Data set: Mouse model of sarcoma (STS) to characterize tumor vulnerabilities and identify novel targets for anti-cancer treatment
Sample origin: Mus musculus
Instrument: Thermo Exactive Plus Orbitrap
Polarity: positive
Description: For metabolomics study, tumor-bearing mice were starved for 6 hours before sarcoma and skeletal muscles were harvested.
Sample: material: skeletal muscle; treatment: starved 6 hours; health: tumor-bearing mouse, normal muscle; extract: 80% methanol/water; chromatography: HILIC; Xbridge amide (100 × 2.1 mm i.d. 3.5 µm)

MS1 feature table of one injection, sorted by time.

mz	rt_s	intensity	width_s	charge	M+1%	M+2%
186.985	559	1.7e5	10	-	-	-
652.921	559	1.3e5	9	-	-	-
406.968	559	1.2e5	9	-	-	-
513.942	559	1.1e5	8	-	-	-
536.894	559	8.2e4	12	-	-	-
824.914	559	8.1e4	8	-	-	-
734.924	559	7.8e4	8	-	-	-
352.960	559	7.5e4	7	-	-	-
392.935	559	7.0e4	8	-	-	-
602.866	559	6.8e4	12	-	-	-
294.918	559	6.2e4	10	-	-	-
392.916	559	5.3e4	6	-	-	-
582.899	559	4.7e4	9	-	-	-
623.899	559	4.7e4	9	-	-	-
459.894	559	4.0e4	8	-	-	-
636.946	560	3.8e5	9	-	-	-
718.950	560	2.3e5	7	-	-	-
512.933	560	1.9e5	10	-	-	-
710.963	560	1.5e5	8	-	-	-
742.912	560	1.4e5	8	-	-	-
516.988	560	1.3e5	9	-	-	-
800.953	560	1.3e5	8	-	-	-
566.923	560	1.2e5	6	-	-	-
310.987	560	9.7e4	12	-	-	-
594.936	560	9.3e4	9	-	-	-
408.964	560	9.2e4	9	-	-	-
611.919	560	9.2e4	8	-	-	-
484.921	560	8.4e4	8	-	-	-
533.910	560	7.6e4	10	-	-	-
525.922	560	7.5e4	9	-	-	-
792.964	560	6.5e4	7	-	-	-
135.003	560	5.5e4	13	-	-	-
572.969	560	5.4e4	6	-	-	-
618.896	560	4.9e4	8	-	-	-
71.242	560	4.4e4	6	-	-	-
726.937	561	4.1e5	9	-	-	-
172.980	561	3.8e5	10	-	-	-
472.998	561	3.3e5	8	-	-	-
628.959	561	2.7e5	8	-	-	-
90.977	561	2.4e5	13	-	-	-
694.988	561	2.4e5	7	-	-	-
843.020	561	2.3e5	6	-	-	-
474.993	561	2.3e5	9	-	-	-
550.951	561	2.2e5	8	-	-	-
520.921	561	2.2e5	10	-	-	-
668.895	561	1.9e5	9	-	-	-
866.982	561	1.8e5	7	-	-	-
534.977	561	1.8e5	7	-	-	-
660.908	561	1.8e5	10	-	-	-
582.996	561	1.8e5	7	-	-	-
476.934	561	1.7e5	8	-	-	-
521.929	561	1.6e5	8	-	-	-
328.937	561	1.5e5	9	-	-	-
776.991	561	1.5e5	7	-	-	-
575.978	561	1.4e5	6	-	-	-
599.939	561	1.3e5	9	-	-	-
660.965	561	1.3e5	7	-	-	-
427.945	561	1.3e5	8	-	-	-
750.897	561	1.2e5	9	-	-	-
681.941	561	1.2e5	5	-	-	-
632.953	561	1.1e5	8	-	-	-
721.003	561	9.9e4	7	-	-	-
434.962	561	9.0e4	8	-	-	-
498.469	561	8.4e4	6	-	-	-
270.978	561	8.3e4	9	-	-	-
858.994	561	8.3e4	6	-	-	-
574.911	561	7.4e4	8	-	-	-
474.920	561	7.2e4	10	-	-	-
673.954	561	7.1e4	7	-	-	-
816.927	561	7.0e4	6	-	-	-
882.956	561	6.7e4	5	-	-	-
410.905	561	6.4e4	11	-	-	-
693.921	561	6.4e4	6	-	-	-
590.994	561	6.0e4	9	-	-	-
516.968	561	5.9e4	5	-	-	-
176.041	561	5.8e4	14	-	-	-
744.963	561	5.8e4	8	-	-	-
444.986	561	5.5e4	6	-	-	-
684.868	561	5.2e4	12	-	-	-
664.900	561	4.9e4	7	-	-	-
87.749	561	4.0e4	7	-	-	-
548.915	561	3.4e4	8	-	-	-
392.990	562	4.7e5	9	-	-	-
246.933	562	4.2e5	10	-	-	-
329.007	562	4.0e5	12	1	15	12
418.989	562	3.7e5	9	-	-	-
390.994	562	3.6e5	9	-	-	-
336.986	562	3.4e5	9	-	-	-
578.962	562	3.3e5	8	1	60	29
438.917	562	3.2e5	10	-	-	-
526.989	562	2.9e5	7	-	-	-
500.993	562	2.9e5	8	-	-	-
278.945	562	2.6e5	9	-	-	-
556.996	562	2.6e5	8	-	-	-
485.988	562	2.6e5	7	-	-	-
509.949	562	2.5e5	8	-	-	-
505.955	562	2.5e5	7	-	-	-
808.940	562	2.4e5	8	-	-	-
468.947	562	2.3e5	8	-	-	-
426.988	562	2.2e5	10	-	-	-
567.990	562	2.1e5	7	-	-	-
586.892	562	2.0e5	10	-	-	-
376.942	562	2.0e5	10	-	-	-
591.952	562	1.8e5	7	-	-	-
411.010	562	1.8e5	9	-	-	-
602.923	562	1.8e5	10	-	-	-
439.926	562	1.7e5	7	-	-	-
558.937	562	1.7e5	8	-	-	-
517.936	562	1.7e5	9	-	-	-
638.999	562	1.6e5	9	-	-	-
540.949	562	1.6e5	8	-	-	-
212.972	562	1.6e5	12	-	-	-
360.947	562	1.5e5	8	-	-	-
442.950	562	1.5e5	8	-	-	-
508.991	562	1.4e5	9	-	-	-
492.909	562	1.4e5	8	-	-	-
529.916	562	1.4e5	9	-	-	-
587.958	562	1.4e5	7	-	-	-
622.951	562	1.2e5	9	-	-	-
603.932	562	1.2e5	8	-	-	-
640.940	562	1.1e5	7	-	-	-
608.993	562	1.1e5	6	-	-	-
249.002	562	1.1e5	14	-	-	-
352.969	562	1.0e5	13	-	-	-
384.977	562	1.0e5	12	-	-	-
646.912	562	1.0e5	6	-	-	-
518.966	562	1.0e5	8	-	-	-
890.943	562	1.0e5	7	-	-	-
661.973	562	9.9e4	6	-	-	-
493.014	562	9.8e4	9	-	-	-
685.935	562	9.6e4	8	-	-	-
606.957	562	9.5e4	8	-	-	-
500.895	562	9.5e4	9	-	-	-
447.913	562	9.1e4	9	-	-	-
832.902	562	9.0e4	8	-	-	-
542.928	562	8.8e4	8	-	-	-
684.925	562	8.5e4	8	-	-	-
308.909	562	8.1e4	10	-	-	-
664.999	562	8.1e4	7	-	-	-
662.959	562	7.9e4	8	-	-	-
595.945	562	7.7e4	6	-	-	-
541.897	562	7.7e4	9	-	-	-
391.941	562	7.5e4	10	-	-	-
492.943	562	7.3e4	5	-	-	-
616.979	562	7.2e4	5	-	-	-
615.912	562	7.2e4	7	-	-	-
510.450	562	7.1e4	6	-	-	-
466.980	562	7.0e4	11	-	-	-
488.972	562	6.8e4	9	-	-	-
669.961	562	6.7e4	6	-	-	-
474.939	562	6.6e4	6	-	-	-
537.903	562	6.3e4	12	-	-	-
688.960	562	6.2e4	8	-	-	-
390.911	562	6.1e4	6	-	-	-
704.953	562	5.7e4	11	-	-	-
236.934	562	4.9e4	11	-	-	-
686.921	562	4.6e4	7	-	-	-
207.973	562	4.3e4	11	-	-	-
482.907	562	3.9e4	7	-	-	-
458.946	563	2.0e5	9	-	-	-
146.019	563	1.4e5	7	-	-	-
187.007	563	1.0e5	11	-	-	-
524.953	563	9.4e4	8	-	-	-
527.491	563	7.1e4	6	-	-	-
564.910	563	6.4e4	10	-	-	-
624.929	563	6.2e4	6	-	-	-
123.003	563	5.5e4	8	-	-	-
252.929	563	5.2e4	15	-	-	-
619.906	563	5.1e4	7	-	-	-
486.489	563	4.2e4	5	-	-	-
104.996	564	3.9e5	8	-	-	-
356.914	564	2.6e5	13	-	-	-
422.886	564	2.6e5	15	-	-	-
302.975	564	2.0e5	15	-	-	-
504.889	564	1.8e5	14	-	-	-
104.997	564	1.7e5	7	-	-	-
368.946	564	7.9e4	15	-	-	-
136.048	564	7.6e4	17	-	-	-
460.925	564	7.6e4	9	-	-	-
104.999	564	6.5e4	6	-	-	-
310.958	564	6.4e4	12	-	-	-
544.882	564	6.2e4	13	-	-	-
656.914	564	5.7e4	8	-	-	-
450.949	564	5.6e4	11	-	-	-
626.884	564	5.5e4	14	-	-	-
124.938	564	4.9e4	19	-	-	-
463.887	564	4.5e4	10	-	-	-
246.170	564	4.4e4	78	-	-	-
692.856	564	4.2e4	14	-	-	-
490.966	564	3.4e4	12	-	-	-
226.905	566	2.2e5	15	-	-	-
200.041	566	1.7e5	17	-	-	-
286.997	566	1.6e5	15	-	-	-
380.875	566	1.3e5	11	-	-	-
128.961	566	1.1e5	13	-	-	-
400.903	566	8.1e4	13	-	-	-
451.907	566	4.5e4	9	-	-	-
475.868	566	4.5e4	5	-	-	-
169.986	566	4.2e4	15	-	-	-
370.996	566	3.1e4	12	-	-	-
